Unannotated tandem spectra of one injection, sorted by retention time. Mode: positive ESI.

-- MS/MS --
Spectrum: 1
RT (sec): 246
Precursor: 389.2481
- 111.079;13
- 157.048;13
- 207.103;13
- 305.083;13
- 353.268;13
- 371.208;15
- 373.192;13
- 387.172;13
- 387.234;36
- 389.251;100

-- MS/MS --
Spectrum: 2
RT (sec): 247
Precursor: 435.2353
- 125.094;20
- 155.068;24
- 163.118;21
- 171.106;22
- 191.105;42
- 375.221;21
- 417.261;49
- 433.232;29
- 433.261;34
- 435.235;100

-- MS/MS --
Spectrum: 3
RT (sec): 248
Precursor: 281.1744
- 97.068;26
- 99.086;23
- 127.111;34
- 139.075;23
- 143.083;27
- 155.109;25
- 163.075;23
- 183.097;28
- 205.153;23
- 281.175;100

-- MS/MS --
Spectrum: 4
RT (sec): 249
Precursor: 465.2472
- 99.044;12
- 145.099;12
- 150.098;13
- 189.129;15
- 195.100;12
- 251.125;15
- 389.186;12
- 447.251;20
- 463.230;28
- 465.244;100

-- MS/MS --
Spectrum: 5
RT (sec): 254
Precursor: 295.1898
- 109.103;87
- 114.092;68
- 121.100;57
- 125.097;60
- 203.148;60
- 209.115;93
- 241.206;51
- 277.219;73
- 293.173;70
- 295.187;100

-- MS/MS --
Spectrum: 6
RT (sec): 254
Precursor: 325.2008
- 93.068;40
- 99.044;49
- 109.065;39
- 123.079;40
- 123.118;42
- 127.073;48
- 157.097;37
- 183.110;46
- 309.201;55
- 325.198;100

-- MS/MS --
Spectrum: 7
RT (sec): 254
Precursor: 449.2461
- 175.116;13
- 221.115;14
- 245.138;19
- 265.143;14
- 335.183;12
- 393.233;20
- 431.226;25
- 447.205;13
- 447.242;23
- 449.247;100

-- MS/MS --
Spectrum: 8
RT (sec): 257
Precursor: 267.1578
- 111.078;13
- 123.078;18
- 135.078;14
- 203.141;13
- 207.133;17
- 209.118;22
- 211.136;14
- 221.158;15
- 249.151;27
- 267.156;100

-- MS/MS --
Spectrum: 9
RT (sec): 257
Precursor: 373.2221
- 126.098;48
- 127.111;53
- 141.088;55
- 152.109;63
- 175.113;94
- 191.104;55
- 207.139;46
- 295.192;63
- 337.199;50
- 373.220;100

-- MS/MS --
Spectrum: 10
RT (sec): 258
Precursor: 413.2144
- 99.078;26
- 137.101;23
- 155.105;27
- 209.116;29
- 245.145;25
- 251.160;26
- 377.238;24
- 411.175;29
- 411.238;25
- 413.213;100

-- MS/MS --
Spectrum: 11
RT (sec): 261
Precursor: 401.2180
- 93.068;33
- 125.094;43
- 141.092;28
- 157.087;48
- 195.102;28
- 227.126;42
- 385.252;34
- 399.240;63
- 399.309;43
- 401.214;100

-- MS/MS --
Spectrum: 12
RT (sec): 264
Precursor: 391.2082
- 167.030;9
- 183.139;13
- 184.075;11
- 225.154;8
- 228.136;9
- 371.224;11
- 373.211;10
- 375.195;12
- 389.193;19
- 391.209;100

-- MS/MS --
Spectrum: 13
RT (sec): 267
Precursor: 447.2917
- 155.104;17
- 163.117;18
- 165.093;20
- 227.127;20
- 245.135;19
- 413.213;28
- 431.247;17
- 445.238;26
- 445.275;19
- 447.295;100

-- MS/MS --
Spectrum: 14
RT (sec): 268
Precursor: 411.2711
- 105.069;49
- 123.078;58
- 125.096;45
- 143.103;49
- 209.117;70
- 357.240;53
- 393.267;59
- 409.217;90
- 409.256;100
- 411.266;51

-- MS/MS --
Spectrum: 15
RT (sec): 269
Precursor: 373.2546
- 111.080;11
- 125.096;11
- 162.095;10
- 163.109;9
- 165.089;17
- 293.202;10
- 313.140;10
- 355.209;14
- 371.247;19
- 373.256;100

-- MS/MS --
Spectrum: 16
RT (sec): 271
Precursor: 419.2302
- 167.105;18
- 213.115;25
- 217.140;19
- 227.127;24
- 243.164;18
- 245.138;51
- 387.234;22
- 401.215;44
- 417.219;18
- 417.282;100

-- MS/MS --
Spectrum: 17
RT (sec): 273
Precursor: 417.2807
- 95.084;13
- 99.044;12
- 107.082;12
- 173.093;12
- 227.128;18
- 399.233;12
- 402.216;12
- 415.229;18
- 415.270;26
- 417.281;100

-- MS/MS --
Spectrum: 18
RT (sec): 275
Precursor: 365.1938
- 99.043;25
- 143.109;26
- 183.100;43
- 203.141;30
- 251.124;25
- 271.174;25
- 349.200;26
- 349.256;33
- 363.213;44
- 365.193;100

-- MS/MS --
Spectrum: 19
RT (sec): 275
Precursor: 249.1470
- 109.026;22
- 143.113;29
- 147.115;21
- 149.077;27
- 153.097;23
- 156.097;23
- 180.067;23
- 193.122;27
- 231.141;29
- 249.144;100

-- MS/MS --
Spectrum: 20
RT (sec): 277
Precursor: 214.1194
- 87.044;22
- 95.051;26
- 95.090;32
- 107.086;24
- 109.099;33
- 111.043;24
- 165.085;22
- 172.023;26
- 195.135;38
- 214.117;100

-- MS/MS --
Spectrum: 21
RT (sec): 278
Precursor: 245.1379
- 97.100;45
- 123.044;44
- 125.094;59
- 137.096;29
- 171.098;41
- 180.089;28
- 204.124;29
- 220.086;29
- 227.053;43
- 245.140;100

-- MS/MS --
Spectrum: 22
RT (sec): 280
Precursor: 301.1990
- 111.051;9
- 122.034;7
- 124.968;7
- 127.078;7
- 133.067;8
- 166.173;8
- 171.101;7
- 181.117;7
- 224.130;7
- 301.197;100

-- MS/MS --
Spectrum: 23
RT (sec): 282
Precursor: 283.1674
- 107.049;100
- 123.080;21
- 147.083;36
- 155.107;22
- 189.127;47
- 205.125;39
- 249.185;22
- 265.146;20
- 267.194;22
- 283.163;53

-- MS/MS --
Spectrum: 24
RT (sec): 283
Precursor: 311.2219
- 123.079;57
- 143.107;55
- 173.132;52
- 211.168;67
- 275.207;54
- 293.176;53
- 293.209;100
- 295.198;54
- 309.206;89
- 311.217;76

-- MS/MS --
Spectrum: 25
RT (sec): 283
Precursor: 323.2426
- 97.064;46
- 109.064;44
- 125.095;50
- 133.087;53
- 155.143;43
- 211.143;56
- 305.185;45
- 307.196;52
- 321.172;57
- 323.240;100

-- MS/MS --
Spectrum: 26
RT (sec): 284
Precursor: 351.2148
- 123.102;13
- 127.082;11
- 195.117;11
- 268.073;11
- 290.183;13
- 293.171;12
- 317.220;16
- 346.175;10
- 349.200;44
- 351.213;100

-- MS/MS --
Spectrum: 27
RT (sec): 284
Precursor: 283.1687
- 95.087;91
- 107.048;100
- 121.063;53
- 135.114;81
- 152.117;74
- 169.074;50
- 179.106;59
- 205.122;63
- 265.139;49
- 267.195;56

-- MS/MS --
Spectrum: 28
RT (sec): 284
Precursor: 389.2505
- 139.111;3
- 187.109;3
- 193.123;3
- 211.132;3
- 225.151;2
- 373.218;3
- 373.280;3
- 387.223;3
- 387.271;4
- 389.252;100

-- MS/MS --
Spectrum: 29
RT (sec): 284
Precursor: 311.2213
- 95.086;58
- 125.097;99
- 151.070;47
- 155.105;46
- 191.106;54
- 275.200;100
- 291.200;84
- 292.194;47
- 293.211;100
- 311.217;76

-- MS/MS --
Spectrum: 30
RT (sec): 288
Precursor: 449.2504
- 99.042;22
- 137.059;19
- 145.096;16
- 183.100;17
- 276.195;16
- 333.216;17
- 415.248;16
- 431.233;19
- 447.238;37
- 449.249;100

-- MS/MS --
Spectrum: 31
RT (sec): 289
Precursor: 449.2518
- 125.094;20
- 139.111;20
- 143.110;17
- 151.111;20
- 183.101;17
- 241.140;18
- 393.244;17
- 429.250;24
- 447.236;96
- 449.249;100

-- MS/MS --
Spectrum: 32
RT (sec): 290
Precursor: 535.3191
- 123.079;33
- 151.118;21
- 267.153;20
- 335.184;23
- 415.229;24
- 499.298;21
- 515.292;27
- 517.302;20
- 533.311;100
- 535.322;76

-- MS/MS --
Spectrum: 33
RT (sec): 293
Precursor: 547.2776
- 125.096;63
- 171.102;67
- 213.111;90
- 227.128;100
- 333.168;57
- 369.187;50
- 383.202;60
- 401.218;55
- 529.262;68
- 545.286;53

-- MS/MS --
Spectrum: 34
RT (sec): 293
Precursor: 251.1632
- 99.043;100
- 107.090;61
- 113.099;73
- 115.033;61
- 120.053;57
- 121.063;58
- 134.110;71
- 163.114;58
- 205.160;57
- 229.113;60

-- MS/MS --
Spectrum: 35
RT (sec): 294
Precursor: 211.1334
- 97.066;46
- 99.042;100
- 105.069;52
- 119.087;47
- 133.104;57
- 151.108;69
- 159.117;45
- 175.148;45
- 199.102;49
- 211.131;77

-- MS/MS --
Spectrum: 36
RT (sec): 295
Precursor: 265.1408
- 85.062;17
- 127.113;17
- 133.074;17
- 165.092;19
- 207.137;21
- 209.119;19
- 247.169;27
- 259.088;18
- 263.206;24
- 265.141;100

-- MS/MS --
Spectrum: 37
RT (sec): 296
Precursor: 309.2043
- 95.084;34
- 123.076;26
- 133.103;28
- 138.096;27
- 151.094;44
- 187.117;26
- 291.193;44
- 292.201;30
- 307.194;26
- 309.201;100

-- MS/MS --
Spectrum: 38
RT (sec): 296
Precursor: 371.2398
- 95.085;12
- 97.064;13
- 109.103;11
- 139.112;13
- 167.069;13
- 170.116;12
- 353.226;11
- 355.215;10
- 369.222;18
- 371.239;100

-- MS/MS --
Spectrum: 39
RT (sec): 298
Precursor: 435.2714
- 173.135;7
- 185.092;6
- 209.117;7
- 227.129;9
- 267.159;7
- 397.225;7
- 415.245;10
- 419.244;7
- 433.252;28
- 435.271;100

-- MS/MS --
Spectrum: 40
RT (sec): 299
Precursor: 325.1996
- 109.100;61
- 119.087;49
- 121.102;49
- 153.090;49
- 154.124;43
- 155.106;44
- 306.208;43
- 307.220;45
- 309.208;63
- 325.198;100

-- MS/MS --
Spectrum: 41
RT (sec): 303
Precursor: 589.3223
- 139.072;57
- 167.067;58
- 175.110;48
- 227.131;57
- 369.229;60
- 553.301;83
- 571.328;100
- 573.300;54
- 587.320;50
- 589.316;84

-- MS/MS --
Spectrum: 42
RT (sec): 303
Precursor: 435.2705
- 109.067;18
- 141.090;14
- 171.111;14
- 223.099;15
- 227.130;14
- 231.134;22
- 399.226;18
- 415.246;14
- 433.256;46
- 435.272;100

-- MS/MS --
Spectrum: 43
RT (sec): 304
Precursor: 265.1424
- 107.084;21
- 123.077;20
- 135.082;33
- 145.099;21
- 147.084;32
- 149.096;25
- 183.097;25
- 207.115;23
- 247.132;49
- 265.141;100

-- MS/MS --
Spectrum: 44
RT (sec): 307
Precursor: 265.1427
- 95.084;18
- 135.080;23
- 145.101;24
- 149.093;13
- 165.126;13
- 183.103;22
- 187.110;13
- 247.130;27
- 247.167;13
- 265.141;100

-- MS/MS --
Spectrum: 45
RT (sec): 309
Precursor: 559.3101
- 171.102;43
- 197.134;38
- 199.094;47
- 227.132;56
- 243.127;56
- 355.213;71
- 373.216;37
- 413.214;49
- 541.301;75
- 559.314;100

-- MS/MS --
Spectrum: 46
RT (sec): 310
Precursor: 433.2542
- 97.062;11
- 125.101;11
- 191.108;11
- 227.124;14
- 245.138;17
- 251.129;10
- 262.211;12
- 415.228;13
- 431.252;15
- 433.257;100

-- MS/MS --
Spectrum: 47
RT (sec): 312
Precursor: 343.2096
- 110.106;41
- 111.081;48
- 137.068;48
- 137.098;72
- 149.133;41
- 153.053;42
- 155.107;50
- 207.096;63
- 324.230;41
- 343.207;100

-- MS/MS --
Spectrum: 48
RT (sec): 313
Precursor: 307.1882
- 133.085;36
- 137.097;31
- 139.078;22
- 177.109;27
- 235.226;22
- 271.177;32
- 289.183;37
- 291.193;26
- 291.254;26
- 307.187;100

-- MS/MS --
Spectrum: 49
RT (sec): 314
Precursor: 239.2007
- 142.078;48
- 147.117;74
- 163.119;55
- 165.135;47
- 203.177;62
- 211.206;100
- 216.105;52
- 221.187;96
- 223.134;56
- 239.198;65

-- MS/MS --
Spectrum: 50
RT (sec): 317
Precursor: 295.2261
- 119.087;58
- 133.064;100
- 133.104;43
- 149.133;46
- 179.107;42
- 195.102;72
- 277.178;69
- 277.214;53
- 279.231;94
- 295.222;83

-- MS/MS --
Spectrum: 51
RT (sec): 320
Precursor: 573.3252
- 123.081;51
- 227.127;83
- 243.122;46
- 369.226;41
- 385.221;64
- 387.233;32
- 414.221;33
- 555.317;100
- 556.317;44
- 557.310;33

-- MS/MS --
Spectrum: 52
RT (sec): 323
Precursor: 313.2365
- 119.085;23
- 125.095;20
- 139.113;23
- 151.109;23
- 177.160;20
- 245.072;21
- 277.214;35
- 279.232;45
- 293.210;23
- 313.234;100

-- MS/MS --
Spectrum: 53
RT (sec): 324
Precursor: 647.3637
- 171.101;30
- 209.112;31
- 227.127;100
- 401.218;53
- 415.230;58
- 439.225;37
- 441.251;76
- 611.336;35
- 629.362;37
- 645.360;44

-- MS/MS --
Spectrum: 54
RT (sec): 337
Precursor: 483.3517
- 133.087;37
- 147.118;22
- 157.163;27
- 177.114;42
- 201.186;23
- 221.136;22
- 463.329;22
- 481.285;27
- 481.301;23
- 483.348;100

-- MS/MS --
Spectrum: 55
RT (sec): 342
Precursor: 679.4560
- 95.086;12
- 125.095;11
- 184.076;24
- 195.107;11
- 483.333;11
- 659.371;12
- 659.424;11
- 677.387;16
- 677.398;19
- 679.459;100

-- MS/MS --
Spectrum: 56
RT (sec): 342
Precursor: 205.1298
- 124.085;25
- 135.109;25
- 149.026;27
- 164.073;25
- 169.087;31
- 178.123;24
- 187.038;33
- 193.096;35
- 194.102;26
- 205.131;100

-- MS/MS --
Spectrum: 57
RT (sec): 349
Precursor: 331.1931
- 91.054;46
- 107.084;36
- 139.115;35
- 151.101;27
- 277.214;31
- 295.233;36
- 313.183;49
- 314.183;36
- 329.233;37
- 331.194;100

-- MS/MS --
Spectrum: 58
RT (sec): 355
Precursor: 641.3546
- 171.103;43
- 189.113;32
- 209.118;49
- 227.126;68
- 253.160;35
- 397.221;34
- 415.232;55
- 435.246;36
- 453.248;65
- 623.345;100

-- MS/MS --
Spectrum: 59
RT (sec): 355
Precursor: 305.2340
- 103.045;8
- 109.105;9
- 135.079;8
- 173.133;9
- 191.116;10
- 192.173;8
- 199.169;100
- 200.174;25
- 214.163;8
- 249.187;8

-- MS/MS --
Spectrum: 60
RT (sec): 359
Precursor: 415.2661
- 119.086;5
- 139.075;5
- 157.090;4
- 173.135;3
- 177.094;5
- 185.079;5
- 271.159;3
- 377.290;5
- 395.271;4
- 415.266;100

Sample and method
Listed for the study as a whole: Homo sapiens, environmental samples
MS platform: maXis
Preparation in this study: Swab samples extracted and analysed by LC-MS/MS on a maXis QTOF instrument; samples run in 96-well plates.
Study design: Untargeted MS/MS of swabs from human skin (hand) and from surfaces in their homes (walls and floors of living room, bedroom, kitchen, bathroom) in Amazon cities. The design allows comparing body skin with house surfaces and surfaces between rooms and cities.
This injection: material: house wall surface
Project: Amazon skin and environmental samples
Keywords: Amazon, skin, environment
MassIVE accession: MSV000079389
